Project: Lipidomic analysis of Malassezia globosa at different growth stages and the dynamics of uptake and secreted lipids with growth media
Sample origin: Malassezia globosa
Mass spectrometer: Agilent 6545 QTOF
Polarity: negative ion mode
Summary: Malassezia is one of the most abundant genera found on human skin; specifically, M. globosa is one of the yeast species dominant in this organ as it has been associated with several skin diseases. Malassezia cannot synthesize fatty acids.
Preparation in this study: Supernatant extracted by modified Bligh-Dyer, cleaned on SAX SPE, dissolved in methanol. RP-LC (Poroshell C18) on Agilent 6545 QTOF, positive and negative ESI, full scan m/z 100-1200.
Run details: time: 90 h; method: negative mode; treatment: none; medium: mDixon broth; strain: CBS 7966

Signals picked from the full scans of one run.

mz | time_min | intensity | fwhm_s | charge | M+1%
453.291 | 21.35 | 1.3e3 | 9 | - | -
769.622 | 21.35 | 9.3e2 | 27 | 1 | 63
297.048 | 21.36 | 1.8e3 | 4 | - | -
145.049 | 21.36 | 1.7e3 | 6 | - | -
399.312 | 21.36 | 1.3e3 | 5 | - | -
1454.337 | 21.36 | 1.1e3 | 4 | 1 | 113
713.622 | 21.36 | 1.1e3 | 3 | - | -
529.462 | 21.36 | 8.3e2 | 5 | - | -
290.054 | 21.36 | 1.6e3 | 5 | - | -
543.318 | 21.36 | 1.3e3 | 8 | - | -
261.004 | 21.36 | 1.3e3 | 10 | - | -
274.059 | 21.36 | 1.1e3 | 3 | - | -
413.311 | 21.36 | 1.1e3 | 2 | - | -
501.362 | 21.36 | 9.6e2 | 6 | 1 | 52
205.052 | 21.36 | 9.1e2 | 13 | - | -
105.017 | 21.37 | 1.8e3 | 8 | - | -
527.450 | 21.37 | 1.7e3 | 4 | - | -
428.272 | 21.37 | 1.3e3 | 4 | - | -
371.067 | 21.37 | 9.4e2 | 4 | - | -
299.202 | 21.37 | 8.4e2 | 3 | - | -
1457.335 | 21.37 | 8.3e2 | 5 | 1 | 72
416.325 | 21.37 | 1.7e3 | 6 | - | -
509.317 | 21.37 | 1.2e3 | 6 | - | -
399.294 | 21.37 | 1.1e3 | 3 | - | -
731.621 | 21.37 | 9.3e2 | 1 | - | -
201.055 | 21.37 | 8.6e2 | 7 | - | -
275.056 | 21.38 | 1.4e3 | 7 | - | -
418.326 | 21.38 | 1.4e3 | 6 | - | -
313.218 | 21.38 | 1.2e3 | 4 | - | -
202.999 | 21.38 | 1.1e3 | 6 | - | -
272.984 | 21.38 | 9.7e2 | 2 | - | -
415.316 | 21.38 | 1.6e3 | 3 | - | -
191.000 | 21.38 | 1.3e3 | 6 | - | -
813.601 | 21.38 | 1.2e3 | 11 | 1 | 59
115.001 | 21.39 | 1.9e3 | 2 | - | -
461.329 | 21.39 | 1.6e3 | 5 | - | -
444.322 | 21.39 | 1.4e3 | 8 | - | -
487.364 | 21.39 | 1.1e3 | 5 | - | -
447.315 | 21.39 | 1.5e3 | 11 | 1 | 41
104.021 | 21.39 | 1.2e3 | 7 | - | -
